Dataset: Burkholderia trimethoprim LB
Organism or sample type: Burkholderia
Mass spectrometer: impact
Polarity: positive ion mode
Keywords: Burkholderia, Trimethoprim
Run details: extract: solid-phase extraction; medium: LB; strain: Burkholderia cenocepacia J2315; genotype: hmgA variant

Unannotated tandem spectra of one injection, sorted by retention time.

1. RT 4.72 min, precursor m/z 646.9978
70.0687:0.52; 110.0774:0.15; 120.0872:0.34; 155.0901:0.25; 217.1452:0.19; 227.1155:0.17; 229.1671:1.00; 230.1695:0.23; 314.6686:0.18; 331.1788:0.24; 344.2005:0.38; 428.2381:0.40; 530.3253:0.38; 531.3295:0.19

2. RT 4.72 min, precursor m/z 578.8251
70.0686:0.19; 120.0870:0.07; 127.0933:0.13; 155.0898:0.30; 183.1588:0.05; 217.1455:0.11; 229.1671:1.00; 230.1702:0.12; 245.1411:0.09; 286.1913:0.14; 302.1671:0.05; 383.2502:0.21; 530.3259:0.44; 531.3287:0.13

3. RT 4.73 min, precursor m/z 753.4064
70.0689:0.23; 212.1139:0.26; 229.1671:0.55; 244.1429:0.37; 261.1378:0.24; 263.1533:0.47; 326.1893:0.35; 343.2162:0.33; 344.2010:1.00; 440.2743:0.36; 489.2614:0.34; 668.3969:0.34; 751.4067:0.95; 751.5109:0.26

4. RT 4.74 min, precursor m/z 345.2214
70.0686:0.67; 86.1008:0.15; 110.0769:1.00; 111.0798:0.06; 116.0765:0.32; 138.0731:0.05; 166.0697:0.09; 178.1433:0.23; 223.1671:0.38; 229.1665:0.59; 230.1696:0.08; 234.1364:0.05; 251.1635:0.46; 252.1666:0.06

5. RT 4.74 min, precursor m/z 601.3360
70.0687:0.45; 86.1009:0.13; 120.0869:0.16; 127.0931:0.61; 155.0896:0.71; 183.1587:1.00; 184.1617:0.09; 203.1499:0.15; 211.1553:0.33; 217.1450:0.11; 229.1666:0.09; 284.1546:0.20; 300.2077:0.67; 301.2111:0.12

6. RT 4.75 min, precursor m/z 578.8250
70.0688:0.17; 120.0869:0.06; 127.0929:0.12; 155.0894:0.27; 217.1450:0.09; 229.1666:1.00; 230.1697:0.14; 245.1411:0.07; 286.1914:0.14; 302.1654:0.05; 383.2489:0.22; 384.2520:0.04; 530.3248:0.46; 531.3276:0.14

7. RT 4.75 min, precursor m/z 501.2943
70.0687:0.46; 86.1009:0.34; 110.0769:0.37; 116.0765:1.00; 169.1416:0.15; 173.1374:0.68; 185.1743:0.17; 201.1341:0.19; 213.1701:0.18; 226.1302:0.20; 230.1254:0.20; 363.1974:0.18; 394.2476:0.31; 401.2546:0.19

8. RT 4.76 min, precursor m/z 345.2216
70.0686:0.72; 86.1009:0.20; 110.0769:1.00; 111.0798:0.06; 116.0765:0.60; 138.0735:0.06; 166.0695:0.13; 178.1435:0.23; 223.1670:0.35; 229.1665:0.53; 230.1699:0.07; 234.1362:0.09; 251.1633:0.53; 252.1662:0.07

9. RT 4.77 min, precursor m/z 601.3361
70.0686:0.47; 86.1007:0.11; 120.0869:0.13; 127.0930:0.57; 155.0893:0.67; 183.1584:1.00; 184.1619:0.12; 203.1496:0.15; 211.1552:0.33; 217.1452:0.11; 229.1670:0.08; 284.1544:0.20; 300.2071:0.73; 301.2102:0.12

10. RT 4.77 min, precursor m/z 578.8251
70.0686:0.16; 120.0872:0.05; 127.0929:0.12; 155.0895:0.30; 217.1448:0.09; 229.1665:1.00; 230.1697:0.14; 245.1406:0.08; 286.1913:0.14; 302.1651:0.04; 383.2487:0.20; 384.2513:0.04; 530.3243:0.42; 531.3278:0.13

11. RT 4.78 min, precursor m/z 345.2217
70.0686:0.74; 86.1007:0.28; 110.0767:1.00; 111.0799:0.06; 116.0764:0.95; 138.0729:0.07; 166.0694:0.21; 178.1430:0.23; 223.1669:0.34; 229.1661:0.38; 233.1515:0.06; 234.1360:0.12; 251.1631:0.55; 252.1661:0.08

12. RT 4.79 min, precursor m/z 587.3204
70.0686:0.71; 86.1009:0.14; 120.0869:0.19; 127.0929:0.78; 155.0892:0.86; 183.1586:1.00; 184.1613:0.11; 189.1330:0.17; 211.1549:0.31; 217.1443:0.11; 284.1544:0.20; 286.1906:0.97; 287.1942:0.16; 302.1650:0.07

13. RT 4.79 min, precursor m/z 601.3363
70.0686:0.51; 86.1007:0.14; 120.0869:0.16; 127.0928:0.66; 155.0894:0.67; 183.1585:1.00; 184.1616:0.12; 203.1495:0.18; 211.1550:0.35; 217.1449:0.13; 229.1672:0.09; 284.1549:0.20; 300.2071:0.67; 301.2105:0.12

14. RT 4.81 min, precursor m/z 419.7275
70.0684:0.50; 120.0865:0.04; 127.0927:0.06; 133.0671:0.05; 155.0894:0.24; 183.1584:0.12; 213.0975:0.10; 217.1448:0.15; 230.1249:1.00; 231.1282:0.12; 245.1406:0.11; 252.1467:0.05; 337.2408:0.08; 365.2360:0.13

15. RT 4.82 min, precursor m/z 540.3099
70.0685:0.35; 86.1006:0.23; 141.1093:0.07; 155.1254:0.08; 183.1581:0.09; 197.1379:0.07; 200.1494:0.50; 211.1545:0.12; 213.1708:0.07; 215.1497:1.00; 216.1531:0.11; 228.1458:0.27; 229.1658:0.19; 316.2029:0.09

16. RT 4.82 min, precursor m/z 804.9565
155.0892:0.14; 229.1662:1.00; 230.1692:0.13; 302.1656:0.10; 308.2128:0.05; 376.2423:0.07; 527.3091:0.18; 528.3114:0.05; 530.3238:0.97; 531.3269:0.30; 532.3305:0.06; 638.3830:0.05

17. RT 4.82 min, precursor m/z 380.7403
70.0685:1.00; 72.0844:0.23; 86.1006:0.15; 110.0765:0.23; 118.0919:0.26; 143.1250:0.13; 166.0690:0.11; 181.1170:0.15; 192.0868:0.16; 209.1137:0.43; 217.1444:0.16; 229.1661:0.75; 230.1695:0.11; 322.2038:0.22

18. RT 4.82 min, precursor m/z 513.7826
70.0685:0.49; 72.0843:0.14; 120.0869:0.16; 136.0822:0.18; 156.0848:0.14; 171.1581:0.22; 199.1547:0.22; 217.1442:0.17; 229.1666:0.43; 245.1260:1.00; 256.1578:0.15; 284.1536:0.47; 382.7263:0.22; 414.2389:0.19

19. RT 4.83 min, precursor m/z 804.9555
155.0887:0.15; 229.1656:0.98; 230.1689:0.12; 302.1650:0.10; 308.2122:0.04; 376.2419:0.07; 527.3079:0.10; 530.3230:1.00; 531.3264:0.30; 532.3301:0.05

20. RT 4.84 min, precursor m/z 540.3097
70.0683:0.27; 86.1006:0.18; 155.1255:0.08; 169.1416:0.08; 183.1578:0.09; 200.1490:0.48; 211.1547:0.12; 213.1702:0.07; 215.1495:1.00; 216.1524:0.12; 228.1454:0.30; 229.1660:0.22; 308.2125:0.08; 316.2025:0.09

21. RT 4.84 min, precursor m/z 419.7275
70.0681:0.54; 120.0870:0.05; 127.0930:0.05; 133.0679:0.05; 155.0891:0.26; 183.1589:0.11; 213.0972:0.10; 217.1445:0.17; 230.1250:1.00; 231.1280:0.11; 245.1403:0.11; 252.1471:0.04; 337.2406:0.08; 365.2365:0.15

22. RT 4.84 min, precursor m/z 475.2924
70.0684:0.67; 72.0845:0.14; 86.1005:0.27; 116.0763:0.22; 120.0866:0.56; 183.1584:0.36; 211.1547:0.10; 219.1595:0.16; 229.1661:1.00; 230.1694:0.14; 247.1562:0.23; 263.1515:0.18; 360.2461:0.14; 376.2441:0.10

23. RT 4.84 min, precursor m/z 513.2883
70.0686:0.43; 72.0841:0.15; 120.0869:0.17; 171.1574:0.25; 199.1537:0.22; 217.1444:0.12; 229.1659:0.53; 245.1259:1.00; 246.1287:0.14; 256.1573:0.19; 284.1531:0.51; 342.1986:0.12; 414.2379:0.21; 414.7406:0.10

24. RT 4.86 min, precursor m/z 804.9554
155.0889:0.12; 229.1657:0.93; 230.1694:0.12; 302.1643:0.10; 308.2119:0.05; 376.2421:0.08; 527.3088:0.05; 530.3232:1.00; 531.3260:0.32; 532.3283:0.06; 638.3828:0.04

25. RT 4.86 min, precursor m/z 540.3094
70.0683:0.24; 86.1007:0.14; 155.1254:0.07; 169.1422:0.06; 183.1223:0.06; 183.1581:0.07; 200.1489:0.46; 211.1546:0.08; 215.1494:1.00; 216.1529:0.10; 228.1452:0.27; 229.1653:0.13; 308.2124:0.07; 316.2024:0.09

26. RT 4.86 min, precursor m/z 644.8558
70.0685:0.18; 127.0926:0.09; 155.0890:0.25; 199.1173:0.08; 217.1441:0.17; 227.1138:0.20; 229.1657:1.00; 230.1689:0.12; 245.1400:0.10; 344.1985:0.52; 345.2019:0.09; 530.3229:0.69; 531.3265:0.22; 588.3319:0.07

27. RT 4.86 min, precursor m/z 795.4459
155.0890:0.12; 229.1655:1.00; 230.1689:0.13; 302.1643:0.10; 376.2413:0.07; 530.3227:0.72; 531.3259:0.22; 532.3290:0.04

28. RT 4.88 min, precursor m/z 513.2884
70.0686:0.38; 72.0840:0.13; 86.1003:0.08; 120.0868:0.14; 171.1575:0.24; 199.1536:0.23; 217.1442:0.14; 229.1661:0.33; 245.1253:1.00; 246.1286:0.12; 256.1564:0.08; 284.1530:0.25; 342.1982:0.13; 414.2387:0.22

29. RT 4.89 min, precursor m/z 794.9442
155.0888:0.12; 229.1656:1.00; 230.1689:0.13; 302.1642:0.10; 376.2414:0.07; 530.3223:0.70; 531.3258:0.21

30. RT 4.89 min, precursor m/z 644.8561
70.0684:0.17; 127.0925:0.11; 155.0887:0.26; 199.1177:0.08; 217.1439:0.15; 227.1137:0.19; 229.1657:1.00; 230.1689:0.13; 245.1402:0.10; 344.1983:0.52; 345.2016:0.09; 530.3220:0.68; 531.3255:0.21; 588.3298:0.08

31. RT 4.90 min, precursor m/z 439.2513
70.0684:0.60; 86.1009:0.12; 110.0763:0.79; 116.0762:0.25; 120.0860:0.34; 127.0923:1.00; 155.0889:0.88; 156.0872:0.19; 183.1584:0.38; 211.1537:0.30; 229.1659:0.14; 235.1307:0.16; 253.1418:0.15; 302.1645:0.36

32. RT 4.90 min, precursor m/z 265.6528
70.0682:1.00; 71.0713:0.06; 86.1005:0.51; 115.0923:0.08; 120.0868:0.23; 127.0924:0.68; 128.0950:0.06; 132.1091:0.07; 138.0854:0.05; 155.0894:0.44; 186.1166:0.21; 217.1450:0.07; 229.1655:0.06

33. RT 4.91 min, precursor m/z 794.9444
155.0888:0.14; 229.1656:1.00; 230.1689:0.13; 302.1646:0.10; 376.2408:0.08; 530.3223:0.68; 531.3253:0.21

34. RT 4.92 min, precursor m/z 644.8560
70.0683:0.18; 127.0925:0.10; 155.0886:0.25; 199.1170:0.08; 217.1438:0.15; 227.1131:0.19; 229.1654:1.00; 230.1687:0.12; 245.1397:0.10; 344.1977:0.51; 345.2011:0.09; 530.3220:0.68; 531.3254:0.21; 588.3314:0.08

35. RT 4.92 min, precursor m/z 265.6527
70.0682:1.00; 71.0721:0.06; 86.1005:0.49; 115.0920:0.10; 120.0862:0.32; 127.0926:0.73; 132.1075:0.10; 138.0858:0.09; 155.0890:0.56; 186.1160:0.24; 214.1493:0.07; 217.1432:0.07; 229.1658:0.05; 245.1387:0.05

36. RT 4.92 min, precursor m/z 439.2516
70.0681:0.80; 86.1000:0.16; 110.0765:0.70; 116.0758:0.24; 120.0860:0.30; 127.0924:1.00; 155.0890:0.81; 156.0869:0.17; 183.1578:0.31; 211.1538:0.27; 229.1648:0.16; 235.1305:0.14; 245.1390:0.12; 302.1639:0.32

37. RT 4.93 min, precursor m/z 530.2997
70.0687:0.28; 120.0863:0.13; 127.0927:0.45; 128.0956:0.05; 155.0888:0.41; 156.0918:0.04; 183.1579:0.05; 229.1658:1.00; 230.1683:0.17; 284.1527:0.07; 302.1635:0.14; 376.2399:0.13; 399.2206:0.05

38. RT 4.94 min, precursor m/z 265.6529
69.0735:0.06; 70.0681:1.00; 86.1004:0.49; 115.0918:0.05; 120.0862:0.25; 127.0923:0.64; 128.0956:0.06; 132.1080:0.09; 138.0856:0.07; 155.0885:0.53; 156.0920:0.06; 186.1154:0.20; 214.1486:0.05; 217.1434:0.06

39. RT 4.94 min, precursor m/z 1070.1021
229.1651:0.66; 230.1686:0.08; 302.1642:0.09; 376.2410:0.07; 530.3217:1.00; 531.3249:0.31; 532.3272:0.06; 852.5217:0.08; 1059.6349:0.30; 1060.6373:0.19; 1061.6420:0.08

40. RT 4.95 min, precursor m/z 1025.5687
229.1653:0.49; 245.1259:0.30; 342.1973:0.40; 355.1774:0.15; 455.2871:0.45; 472.3141:0.13; 486.2942:0.14; 530.3217:0.29; 555.3571:0.13; 583.3506:0.91; 584.3533:0.31; 781.4971:0.23; 827.4680:1.00; 828.4688:0.44

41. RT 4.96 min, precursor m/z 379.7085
70.0680:1.00; 72.0837:0.52; 102.0599:0.25; 116.0762:0.13; 118.0915:0.59; 120.0863:0.21; 143.1240:0.26; 171.1207:0.26; 199.1176:0.16; 217.1434:0.31; 227.1133:0.18; 229.1288:0.15; 245.1388:0.18; 344.1968:0.25

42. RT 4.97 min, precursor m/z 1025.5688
229.1651:0.38; 245.1252:0.29; 342.1966:0.34; 355.1771:0.14; 455.2862:0.43; 456.2896:0.13; 472.3132:0.14; 530.3208:0.28; 583.3499:0.85; 584.3535:0.27; 682.4224:0.13; 781.4945:0.24; 827.4663:1.00; 828.4696:0.44

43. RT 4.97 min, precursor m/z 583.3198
70.0682:0.27; 116.0758:0.11; 120.0862:0.15; 127.0923:0.16; 155.0885:0.32; 229.1651:1.00; 230.1680:0.11; 233.1390:0.56; 233.1748:0.08; 261.1350:0.36; 279.1463:0.10; 376.2041:0.32; 530.3208:0.61; 531.3240:0.18

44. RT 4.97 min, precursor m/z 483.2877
70.0680:0.41; 74.0632:0.06; 86.1004:0.20; 98.0638:0.05; 116.0759:0.07; 169.1410:0.05; 183.1577:0.21; 211.1532:0.12; 215.1487:1.00; 216.1525:0.14; 308.2127:0.07; 316.2025:0.11; 474.3021:0.09; 474.8047:0.07

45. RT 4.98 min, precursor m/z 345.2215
70.0680:0.77; 86.1002:0.22; 110.0760:0.83; 111.0778:0.08; 116.0756:1.00; 117.0784:0.07; 166.0686:0.17; 178.1421:0.20; 217.1586:0.08; 223.1649:0.31; 229.1646:0.39; 234.1346:0.08; 251.1611:0.44; 252.1655:0.07

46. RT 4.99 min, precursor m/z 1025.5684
229.1652:0.32; 245.1245:0.34; 342.1963:0.43; 355.1764:0.15; 455.2852:0.48; 472.3147:0.14; 486.2934:0.14; 530.3201:0.23; 555.3544:0.13; 583.3491:0.95; 584.3527:0.32; 781.4944:0.24; 827.4650:1.00; 828.4672:0.47

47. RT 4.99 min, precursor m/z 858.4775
229.1649:0.25; 233.1383:0.30; 261.1346:0.74; 261.1702:0.12; 262.1383:0.13; 358.2290:0.12; 376.2031:0.87; 377.2066:0.23; 530.3196:0.20; 636.3666:1.00; 637.3691:0.39; 638.3752:0.15; 852.5190:0.17; 853.5219:0.08

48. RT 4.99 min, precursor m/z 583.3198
70.0679:0.26; 116.0753:0.09; 120.0858:0.13; 127.0920:0.15; 155.0880:0.31; 229.1649:1.00; 230.1680:0.12; 233.1387:0.53; 234.1415:0.09; 261.1349:0.35; 279.1465:0.09; 376.2031:0.32; 530.3201:0.63; 531.3235:0.20

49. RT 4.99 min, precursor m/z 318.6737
70.0681:0.62; 86.1001:0.13; 116.0756:1.00; 117.0790:0.06; 119.0543:0.06; 120.0860:0.79; 121.0897:0.06; 136.0816:0.42; 233.1382:0.24; 233.1749:0.15; 234.1426:0.06; 247.1543:0.10; 261.1360:0.14; 261.1709:0.22

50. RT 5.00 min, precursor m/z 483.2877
70.0680:0.34; 74.0628:0.05; 86.1001:0.16; 98.0643:0.04; 126.0608:0.04; 183.1575:0.16; 195.1217:0.07; 211.1529:0.15; 215.1488:1.00; 216.1517:0.13; 308.2137:0.05; 316.2003:0.07; 474.3028:0.10; 474.8022:0.09

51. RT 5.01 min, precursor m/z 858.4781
229.1642:0.21; 233.1384:0.36; 261.1343:0.72; 261.1691:0.11; 262.1376:0.13; 358.2284:0.11; 376.2028:0.94; 377.2059:0.21; 530.3201:0.20; 636.3660:1.00; 637.3691:0.42; 638.3734:0.14; 852.5198:0.18; 853.5231:0.09

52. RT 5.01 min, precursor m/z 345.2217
70.0680:0.72; 86.1000:0.28; 110.0759:1.00; 111.0791:0.08; 116.0757:0.81; 117.0788:0.06; 166.0685:0.16; 178.1416:0.18; 217.1587:0.06; 223.1652:0.30; 229.1639:0.40; 234.1340:0.11; 251.1609:0.48; 252.1641:0.06

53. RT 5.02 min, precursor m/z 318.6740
70.0680:0.62; 86.1002:0.17; 91.0585:0.06; 116.0756:1.00; 117.0793:0.07; 119.0545:0.06; 120.0859:0.68; 121.0897:0.07; 136.0816:0.34; 233.1380:0.28; 233.1748:0.14; 247.1550:0.10; 261.1351:0.08; 261.1712:0.17

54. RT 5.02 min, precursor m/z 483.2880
70.0680:0.41; 86.1000:0.15; 116.0758:0.08; 126.0595:0.05; 183.1578:0.14; 211.1522:0.13; 215.1483:1.00; 216.1523:0.12; 308.2122:0.06; 316.2003:0.08; 391.2531:0.04; 409.2611:0.05; 474.3010:0.07; 474.8011:0.05

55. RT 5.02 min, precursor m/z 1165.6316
155.0881:0.07; 229.1646:1.00; 230.1681:0.11; 233.1388:0.10; 261.1347:0.31; 262.1386:0.04; 302.1631:0.11; 358.2284:0.07; 376.2031:0.58; 377.2062:0.12; 530.3205:0.54; 531.3238:0.16; 636.3669:0.25; 637.3707:0.09

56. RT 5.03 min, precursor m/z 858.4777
229.1646:0.19; 233.1383:0.33; 261.1345:0.73; 261.1703:0.10; 262.1385:0.12; 358.2277:0.11; 376.2031:0.82; 377.2063:0.20; 521.2997:0.09; 530.3198:0.19; 636.3656:1.00; 637.3680:0.39; 638.3728:0.14; 852.5187:0.16

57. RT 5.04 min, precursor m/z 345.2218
70.0681:0.75; 86.0997:0.20; 110.0758:1.00; 111.0782:0.07; 116.0755:0.90; 138.0713:0.07; 166.0684:0.20; 178.1419:0.23; 223.1646:0.36; 229.1642:0.50; 230.1666:0.09; 234.1326:0.10; 251.1621:0.42; 252.1638:0.10

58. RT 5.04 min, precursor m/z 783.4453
70.0681:0.09; 104.0572:0.05; 147.0825:0.13; 169.1407:0.15; 197.1371:0.07; 203.1303:0.13; 211.1538:0.09; 229.1650:0.09; 231.1262:0.21; 244.1397:1.00; 245.1430:0.11; 440.2699:0.08; 441.2730:0.05; 530.3210:0.06

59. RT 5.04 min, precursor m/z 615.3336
70.0679:0.65; 136.0812:1.00; 155.0882:0.30; 183.1572:0.35; 217.1432:0.72; 235.1542:0.63; 244.1403:0.31; 245.1391:0.29; 263.1509:0.53; 337.2377:0.44; 341.1960:0.33; 359.2082:0.54; 484.2864:0.46; 484.7859:0.28

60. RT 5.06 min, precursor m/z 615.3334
70.0680:0.66; 136.0815:1.00; 183.1573:0.30; 217.1425:0.74; 235.1540:0.65; 244.1392:0.29; 245.1389:0.37; 263.1497:0.53; 337.2372:0.50; 341.1968:0.41; 359.2074:0.61; 365.2341:0.33; 484.2862:0.57; 484.7866:0.33
